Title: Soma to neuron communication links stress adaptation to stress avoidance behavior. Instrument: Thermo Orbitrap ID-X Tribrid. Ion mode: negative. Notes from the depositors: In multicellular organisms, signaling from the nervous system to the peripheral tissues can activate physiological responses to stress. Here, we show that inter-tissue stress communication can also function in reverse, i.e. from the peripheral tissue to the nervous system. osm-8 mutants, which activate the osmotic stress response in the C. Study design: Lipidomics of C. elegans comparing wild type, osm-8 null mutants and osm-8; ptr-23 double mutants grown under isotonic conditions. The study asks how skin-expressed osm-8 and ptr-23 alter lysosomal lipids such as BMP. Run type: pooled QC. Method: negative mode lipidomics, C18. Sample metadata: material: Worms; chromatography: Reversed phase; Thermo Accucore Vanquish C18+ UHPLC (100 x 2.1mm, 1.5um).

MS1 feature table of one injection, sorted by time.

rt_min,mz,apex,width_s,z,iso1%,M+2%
15.58,898.6527,6.8e4,12,-,-,-
15.60,864.5729,6.2e4,12,-,-,-
15.60,479.2494,4.5e4,18,-,-,-
15.63,523.5092,4.1e5,8,1,41,-
15.63,729.5879,3.3e5,8,-,-,-
15.63,818.6273,1.4e5,9,1,51,-
15.63,954.6399,1.2e5,11,1,54,-
15.63,896.6372,8.9e4,6,-,-,-
15.63,858.6211,5.1e4,12,-,-,-
15.63,311.1135,5.0e4,26,-,-,-
15.65,675.5200,1.2e5,8,-,-,-
15.65,773.5861,9.0e4,11,-,-,-
15.65,365.2670,8.8e4,12,-,-,-
15.65,827.5890,8.2e4,6,-,-,-
15.65,928.6247,7.1e4,6,-,-,-
15.68,625.5045,3.1e5,14,1,34,-
15.70,571.4941,3.3e5,8,-,-,-
15.70,297.0470,1.6e5,6,-,-,-
15.70,856.6423,1.1e5,9,1,52,-
15.70,910.6525,9.2e4,8,-,-,-
15.70,257.2396,5.8e4,52,-,-,-
15.73,800.5798,2.6e5,6,-,-,-
15.73,624.5569,1.9e5,8,1,43,-
15.73,689.4913,9.6e4,6,-,-,-
15.75,802.5955,3.2e5,8,1,52,-
15.75,714.3006,2.3e5,6,1,22,-
15.75,819.6586,2.3e5,8,1,36,-
15.75,800.3602,1.4e5,8,1,54,-
15.75,852.5722,7.4e4,6,-,-,-
15.78,718.5385,4.1e5,8,1,43,-
15.78,728.5170,2.4e5,6,-,-,-
15.78,776.5588,1.7e5,8,-,-,-
15.78,656.5848,1.4e5,6,-,-,-
15.78,791.5553,1.2e5,6,-,-,-
15.78,838.3055,1.2e5,6,-,-,-
15.78,314.0098,5.7e4,24,-,-,-
15.78,289.0928,5.4e4,20,-,-,-
15.80,830.5903,9.0e4,8,-,-,-
15.80,325.3110,6.6e4,29,-,-,-
15.83,657.5425,3.5e5,9,1,44,-
15.83,1490.1153,3.3e5,6,1,119,56
15.83,1461.1069,2.4e5,5,-,-,-
15.83,630.5229,1.6e5,9,-,-,-
15.83,1444.1099,1.2e5,8,-,-,-
15.83,416.0216,1.2e5,24,-,-,-
15.83,778.5751,7.9e4,8,-,-,-
15.83,469.2440,4.6e4,14,-,-,-
15.83,397.2954,4.5e4,24,-,-,-
15.85,431.2282,2.7e5,79,-,-,-
15.85,796.5461,2.1e5,6,1,47,-
15.85,405.1762,1.4e5,782,-,-,-
15.85,1498.1213,1.2e5,6,1,109,-
15.85,487.2544,1.0e5,123,-,-,-
15.85,353.1966,8.0e4,82,-,-,-
15.85,545.2964,6.6e4,135,-,-,-
15.85,393.2126,6.3e4,140,-,-,-
15.85,353.3058,6.2e4,38,-,-,-
15.85,535.3120,5.9e4,8,-,-,-
15.85,403.2697,5.8e4,82,-,-,-
15.85,409.4048,5.3e4,12,-,-,-
15.85,589.3226,5.2e4,24,-,-,-
15.85,499.2909,5.2e4,21,-,-,-
15.85,376.1690,4.6e4,17,-,-,-
15.85,290.1325,4.6e4,27,-,-,-
15.85,397.2591,4.5e4,17,-,-,-
15.88,782.5695,4.0e5,8,1,54,12
15.88,834.5623,2.7e5,6,-,-,-
15.88,702.5157,1.3e5,6,-,-,-
15.88,846.6474,9.2e4,6,-,-,-
15.88,491.2859,7.0e4,41,-,-,-
15.88,357.2642,6.8e4,67,-,-,-
15.88,385.1500,6.6e4,207,-,-,-
15.88,561.2912,6.1e4,47,-,-,-
15.88,485.2388,5.7e4,46,-,-,-
15.88,575.3433,5.5e4,40,-,-,-
15.88,505.2287,4.9e4,14,-,-,-
15.88,469.3532,4.8e4,27,-,-,-
15.88,577.2862,4.8e4,15,-,-,-
15.88,349.1864,4.8e4,15,-,-,-
15.88,543.2806,4.7e4,40,-,-,-
15.88,369.2824,4.7e4,11,-,-,-
15.88,455.2282,4.7e4,12,-,-,-
15.88,471.3325,4.3e4,12,-,-,-
15.91,954.6397,1.3e5,8,1,68,-
15.91,397.1864,8.8e4,50,-,-,-
15.91,1487.1892,7.1e4,6,-,-,-
15.91,545.2600,6.1e4,38,-,-,-
15.91,423.3840,5.8e4,41,-,-,-
15.91,463.2546,5.7e4,41,-,-,-
15.91,515.3222,5.5e4,15,-,-,-
15.91,591.3382,5.1e4,12,-,-,-
15.93,849.6687,1.9e5,8,1,39,-
15.93,1488.1935,1.1e5,6,1,62,-
15.93,818.6258,7.4e4,8,-,-,-
15.93,858.6219,5.3e4,6,-,-,-
15.93,529.3013,5.0e4,12,-,-,-
15.93,427.3424,4.9e4,18,-,-,-
15.93,367.1759,4.9e4,15,-,-,-
15.93,309.2797,4.8e4,30,-,-,-
15.93,383.3164,4.5e4,14,-,-,-
15.93,327.1084,4.4e4,27,-,-,-
15.96,373.1864,3.2e5,82,-,-,-
15.96,689.5669,2.4e5,9,1,30,-
15.96,817.6429,1.6e5,8,-,-,-
15.96,662.5489,1.4e5,8,-,-,-
15.96,387.2748,5.5e4,35,-,-,-
15.98,802.5957,2.0e5,6,1,48,-
15.98,834.6329,1.8e5,6,-,-,-
15.98,893.6734,9.0e4,6,-,-,-
15.98,807.6150,8.4e4,8,-,-,-
15.98,429.1762,7.0e4,195,-,-,-
15.98,487.2908,6.4e4,68,-,-,-
15.98,301.0928,6.3e4,30,-,-,-
15.98,995.6641,6.3e4,6,-,-,-
15.98,355.1394,6.0e4,43,-,-,-
15.98,401.2905,4.7e4,8,-,-,-
16.01,257.2120,6.8e4,9,-,-,-
16.01,300.1533,4.7e4,6,-,-,-
16.01,337.2362,4.5e4,11,-,-,-
16.03,711.6137,4.1e5,6,1,46,-
16.03,465.2338,7.4e4,268,-,-,-
16.03,297.1706,6.6e4,44,-,-,-
16.03,756.5549,6.2e4,6,-,-,-
16.03,295.1186,6.2e4,47,-,-,-
16.03,258.1062,5.1e4,126,-,-,-
16.03,325.3111,4.9e4,6,-,-,-
16.06,893.6952,3.9e5,8,1,48,-
16.06,680.5830,3.5e5,8,1,46,-
16.06,620.5620,1.3e5,8,-,-,-
16.06,493.2288,9.0e4,218,-,-,-
16.06,531.2442,6.1e4,20,-,-,-
16.06,339.2536,5.2e4,43,-,-,-
16.08,757.6191,1.3e5,17,-,-,-
16.08,432.2316,7.5e4,99,-,-,-
16.08,353.1602,6.2e4,30,-,-,-
16.08,573.3279,6.2e4,11,-,-,-
16.08,573.2913,5.2e4,37,-,-,-
16.08,680.5103,5.1e4,11,-,-,-
16.08,467.3738,4.8e4,40,-,-,-
16.11,906.6657,3.2e5,8,1,56,-
16.11,830.6275,2.8e5,9,1,69,-
16.11,930.6882,2.4e5,6,-,-,-
16.11,944.6122,2.3e5,6,1,92,-
16.11,798.5625,2.0e5,11,1,57,-
16.11,898.6223,1.9e5,6,-,-,-
16.11,395.1918,8.0e4,67,-,-,-
16.11,413.3268,5.5e4,29,-,-,-
16.11,481.2285,5.3e4,20,-,-,-
16.11,404.2004,5.1e4,26,-,-,-
16.13,922.6527,2.0e5,8,1,77,-
16.13,834.6213,1.9e5,8,1,56,-
16.13,585.3284,1.5e5,9,-,-,-
16.13,814.5953,1.1e5,9,-,-,-
16.13,441.2125,6.4e4,75,-,-,-
16.13,507.2807,5.9e4,24,-,-,-
16.13,340.2934,5.7e4,81,-,-,-
16.13,499.2910,4.7e4,32,-,-,-
16.16,639.5203,3.1e5,9,1,33,-
16.16,943.6707,1.6e5,12,1,66,-
16.16,310.2022,1.2e5,47,-,-,-
16.16,537.4886,1.1e5,6,-,-,-
16.16,360.1742,7.1e4,38,-,-,-
16.16,864.6438,5.4e4,9,-,-,-
16.16,453.2338,4.5e4,20,-,-,-
16.16,565.2865,4.4e4,8,-,-,-
16.18,727.5522,3.4e5,8,-,-,-
16.18,796.5466,3.1e5,8,1,51,-
16.18,836.5773,1.4e5,6,-,-,-
16.18,813.6447,9.8e4,6,-,-,-
16.18,507.2444,7.2e4,84,-,-,-
16.18,1433.1140,6.2e4,6,-,-,-
16.18,305.1241,5.9e4,55,-,-,-
16.18,509.2601,5.5e4,70,-,-,-
16.18,257.2395,5.0e4,23,-,-,-
16.21,898.6528,1.4e5,8,1,47,-
16.21,551.2707,4.7e4,40,-,-,-
16.23,704.5103,4.0e5,8,1,45,-
16.23,782.5695,3.1e5,6,1,51,-
16.23,687.5201,2.0e5,6,-,-,-
16.23,763.5512,1.9e5,6,1,53,-
16.23,677.4910,1.7e5,6,1,47,-
16.23,811.5938,1.6e5,6,-,-,-
16.23,365.2670,8.9e4,14,-,-,-
16.23,274.1375,6.9e4,32,-,-,-
16.23,375.2385,6.1e4,40,-,-,-
16.23,427.2697,4.5e4,23,-,-,-
16.26,852.5723,2.4e5,9,1,49,-
16.26,822.5623,1.4e5,9,1,49,-
16.26,334.1588,5.5e4,76,-,-,-
16.26,358.1950,4.7e4,26,-,-,-
16.29,949.6843,1.4e5,6,-,-,-
16.29,858.6579,6.2e4,6,-,-,-
16.29,397.2591,4.9e4,11,-,-,-
16.29,294.1790,4.7e4,30,-,-,-
16.29,447.1867,4.3e4,20,-,-,-
16.31,766.5745,1.8e5,11,1,62,-
16.31,975.6973,1.6e5,6,1,48,-
16.31,768.5900,1.1e5,6,-,-,-
16.31,829.5590,6.1e4,8,-,-,-
16.34,680.5829,9.1e4,6,-,-,-
16.34,547.3122,6.9e4,72,-,-,-
16.34,513.3065,5.6e4,29,-,-,-
16.34,349.1864,4.9e4,21,-,-,-
16.36,1486.1580,3.3e5,6,1,91,-
16.36,491.4079,2.8e5,6,-,-,-
16.36,519.2808,1.5e5,62,-,-,-
16.36,272.1219,8.9e4,55,-,-,-
16.36,645.5580,8.8e4,6,-,-,-
16.36,843.6291,8.5e4,6,-,-,-
16.36,289.9981,6.6e4,52,-,-,-
16.36,529.3013,6.0e4,26,-,-,-
16.36,423.3839,5.8e4,62,-,-,-
16.36,455.3010,5.4e4,9,-,-,-
16.36,559.3486,5.4e4,35,-,-,-
16.36,391.2332,5.4e4,41,-,-,-
16.36,253.1807,5.2e4,15,-,-,-
16.36,353.3058,5.2e4,8,-,-,-
16.36,369.2279,5.0e4,41,-,-,-
16.36,405.2490,4.6e4,32,-,-,-
16.36,393.1763,4.5e4,17,-,-,-
16.36,416.2002,4.4e4,14,-,-,-
16.39,1460.1426,3.7e5,6,1,86,-
16.39,808.5848,3.4e5,8,1,56,-
16.39,759.6009,2.6e5,8,1,56,-
16.39,461.2752,1.1e5,76,-,-,-
16.39,805.5698,7.9e4,11,-,-,-
16.39,415.2697,6.2e4,17,-,-,-
16.39,463.3278,6.0e4,21,-,-,-
16.39,383.2071,5.9e4,79,-,-,-
16.39,367.1757,4.9e4,11,-,-,-
16.39,515.3222,4.9e4,12,-,-,-
16.41,1435.1302,1.9e5,5,-,-,-
16.41,399.2748,6.1e4,41,-,-,-
16.41,367.2486,6.0e4,44,-,-,-
16.41,473.2023,5.5e4,44,-,-,-
16.41,455.3375,5.3e4,17,-,-,-
16.41,357.2643,4.7e4,12,-,-,-
16.44,846.6770,1.4e5,8,-,-,-
16.44,779.5548,8.0e4,6,-,-,-
16.44,942.6401,7.8e4,8,1,55,-
16.44,434.2109,5.3e4,62,-,-,-
16.46,585.5096,1.9e5,6,-,-,-
16.46,981.7106,1.1e5,6,-,-,-
16.49,689.5355,1.6e5,8,1,49,-
16.51,828.6557,2.9e5,6,1,55,-
16.51,784.5848,9.0e4,8,-,-,-
16.51,332.1431,6.1e4,87,-,-,-
16.54,641.5470,2.3e5,8,-,-,-
16.54,1472.1417,1.6e5,8,1,106,-
16.54,705.5623,1.6e5,8,-,-,-
16.54,732.5537,1.6e5,6,-,-,-
16.54,432.9532,6.2e4,41,-,-,-
16.54,300.1532,5.1e4,9,-,-,-
16.57,858.6661,3.8e5,6,1,56,-
16.57,754.6184,3.6e5,8,1,43,-
16.57,702.5428,3.0e5,8,-,-,-
16.57,297.0469,2.8e5,6,-,-,-
16.57,1480.1071,2.3e5,9,1,102,47
16.57,1488.1357,1.8e5,8,1,80,-
16.57,750.5865,1.7e5,8,1,68,-
16.57,535.2758,1.4e5,72,-,-,-
16.57,684.5773,1.3e5,8,-,-,-
16.57,738.5876,1.3e5,6,-,-,-
16.57,697.5731,1.1e5,6,-,-,-
16.57,355.1395,6.8e4,56,-,-,-
16.57,316.1481,6.3e4,72,-,-,-
16.57,531.2445,5.4e4,41,-,-,-
16.59,654.5678,2.0e5,6,-,-,-
16.59,758.5223,9.1e4,11,-,-,-
16.59,559.3120,6.6e4,70,-,-,-
16.59,485.2751,6.5e4,76,-,-,-
16.59,828.4836,6.5e4,9,-,-,-
16.59,327.1083,5.2e4,9,-,-,-
16.59,267.1600,4.3e4,21,-,-,-
16.62,309.1705,9.4e4,152,-,-,-
16.62,547.2757,8.8e4,38,-,-,-
16.62,385.2956,8.6e4,68,-,-,-
16.62,315.2175,8.2e4,29,-,-,-
16.62,519.2443,8.1e4,50,-,-,-
16.62,813.5375,7.3e4,9,-,-,-
16.62,415.3061,6.4e4,24,-,-,-
16.62,418.2160,5.6e4,79,-,-,-
16.62,376.1689,5.6e4,29,-,-,-
16.62,314.0098,4.8e4,32,-,-,-
16.62,469.3532,4.6e4,17,-,-,-
16.62,411.2020,4.4e4,50,-,-,-
16.64,791.5543,2.2e5,12,1,47,-
16.64,515.2494,7.5e4,46,-,-,-
16.64,441.2490,6.5e4,46,-,-,-
16.64,474.2859,6.2e4,53,-,-,-
16.64,505.2286,6.1e4,58,-,-,-
16.64,455.2282,6.1e4,29,-,-,-
16.64,420.2316,5.5e4,17,-,-,-
16.64,261.1705,5.4e4,27,-,-,-
16.67,892.5644,1.1e5,11,-,-,-
16.67,417.3217,9.5e4,215,-,-,-
16.67,741.6241,8.9e4,9,-,-,-
16.67,770.6156,8.8e4,11,-,-,-
16.67,295.1186,5.6e4,37,-,-,-
16.67,281.1029,4.8e4,21,-,-,-
16.69,814.6404,2.2e5,6,-,-,-
16.69,927.6769,2.2e5,6,1,76,-
16.69,686.5936,2.1e5,6,-,-,-
16.69,800.6606,1.9e5,8,1,45,-
16.69,716.6042,1.4e5,6,-,-,-
16.69,432.2316,5.9e4,33,-,-,-
16.69,577.3228,5.2e4,30,-,-,-
16.72,890.6924,4.1e5,6,-,-,-
16.72,878.6986,3.4e5,14,1,26,-
16.72,626.5473,2.1e5,6,-,-,-
16.72,664.5885,2.0e5,8,-,-,-
16.72,639.5205,1.9e5,12,1,41,-
16.72,808.5854,1.5e5,6,-,-,-
16.72,365.2671,7.2e4,6,-,-,-
16.72,256.1997,6.8e4,66,-,-,-
16.72,727.5502,4.9e4,9,-,-,-
16.74,840.5721,1.8e5,8,-,-,-
16.74,537.3463,7.8e4,91,-,-,-
16.74,563.2705,4.8e4,29,-,-,-
16.77,907.7107,2.6e5,6,-,-,-
16.77,293.1756,2.0e5,82,-,-,-
16.77,727.5725,1.1e5,6,-,-,-
16.77,1373.1694,1.1e5,9,-,-,-
16.77,325.2018,9.1e4,24,-,-,-
16.77,399.2748,7.5e4,32,-,-,-
16.77,575.3433,6.4e4,26,-,-,-
16.77,501.2338,6.2e4,84,-,-,-
16.77,441.3217,6.2e4,81,-,-,-
16.77,339.2537,6.2e4,24,-,-,-
16.77,821.5367,6.1e4,6,-,-,-
16.77,334.1586,5.6e4,26,-,-,-
16.77,462.2423,5.0e4,47,-,-,-
16.77,393.2125,4.9e4,29,-,-,-
16.77,349.1864,4.8e4,27,-,-,-
16.79,861.6406,3.9e5,8,-,-,-
16.79,704.5586,3.6e5,8,1,63,-
16.79,1490.1523,3.0e5,8,1,77,-
16.79,703.5515,2.4e5,9,-,-,-
16.79,834.6217,2.2e5,8,-,-,-
16.79,793.5704,1.5e5,11,1,43,-
16.79,359.1344,8.7e4,29,-,-,-
16.79,427.3061,7.2e4,21,-,-,-
16.79,595.5417,6.7e4,69,-,-,-
16.79,437.2387,6.4e4,27,-,-,-
16.79,411.3112,6.3e4,29,-,-,-
16.79,346.1585,6.2e4,78,-,-,-
16.79,441.2853,6.0e4,17,-,-,-
16.79,391.2333,5.9e4,21,-,-,-
16.79,591.3020,5.8e4,29,-,-,-
16.79,431.2645,5.8e4,26,-,-,-
16.79,463.2545,5.6e4,27,-,-,-
16.79,589.3226,5.5e4,29,-,-,-
16.79,577.2860,5.4e4,23,-,-,-
16.79,421.2438,5.3e4,29,-,-,-
16.79,515.3223,4.9e4,27,-,-,-
16.79,257.0664,4.6e4,11,-,-,-
16.79,397.2954,4.5e4,15,-,-,-
16.82,874.6527,3.5e5,12,1,61,-
16.82,608.5620,2.4e5,8,-,-,-
16.82,1484.1393,1.6e5,8,1,91,-
16.82,311.1862,1.2e5,145,-,-,-
16.82,773.6158,1.0e5,6,-,-,-
16.82,471.2596,9.9e4,20,-,-,-
16.82,1460.1406,9.9e4,6,1,64,-
16.82,369.2278,7.8e4,11,-,-,-
16.82,315.2175,6.9e4,20,-,-,-
16.82,375.2384,6.8e4,29,-,-,-
16.82,875.6276,6.5e4,6,-,-,-
16.82,389.2905,6.5e4,211,-,-,-
16.82,521.2598,6.1e4,29,-,-,-
16.82,411.3475,6.1e4,29,-,-,-
16.82,341.1236,6.0e4,29,-,-,-
16.82,443.3010,5.9e4,8,-,-,-
16.82,535.3121,5.8e4,21,-,-,-
16.82,397.2591,5.5e4,18,-,-,-
16.82,513.2701,5.3e4,15,-,-,-
16.82,427.2697,5.2e4,30,-,-,-
16.82,587.3070,4.9e4,18,-,-,-
16.84,641.5177,3.4e5,5,-,-,-
16.84,848.6373,2.4e5,8,1,44,-
16.84,325.1655,1.2e5,615,-,-,-
16.84,292.1917,1.0e5,70,-,-,-
16.84,353.2693,7.1e4,55,-,-,-
16.84,485.2390,6.9e4,24,-,-,-
16.84,726.6246,6.7e4,8,-,-,-
16.84,254.2203,5.8e4,29,-,-,-
16.84,445.2803,5.4e4,23,-,-,-
16.84,359.2435,5.3e4,18,-,-,-
16.84,499.2546,5.0e4,30,-,-,-
16.84,415.2697,4.9e4,23,-,-,-
16.84,509.2599,4.9e4,30,-,-,-
16.84,591.3380,4.7e4,55,-,-,-
16.84,300.1532,4.3e4,30,-,-,-
16.87,260.1218,7.3e4,29,-,-,-
16.87,397.3319,5.5e4,32,-,-,-
16.87,353.3057,5.1e4,12,-,-,-
16.87,455.2646,5.0e4,30,-,-,-
16.87,543.2807,4.9e4,11,-,-,-
16.87,529.3015,4.8e4,27,-,-,-
16.87,404.2002,4.4e4,17,-,-,-
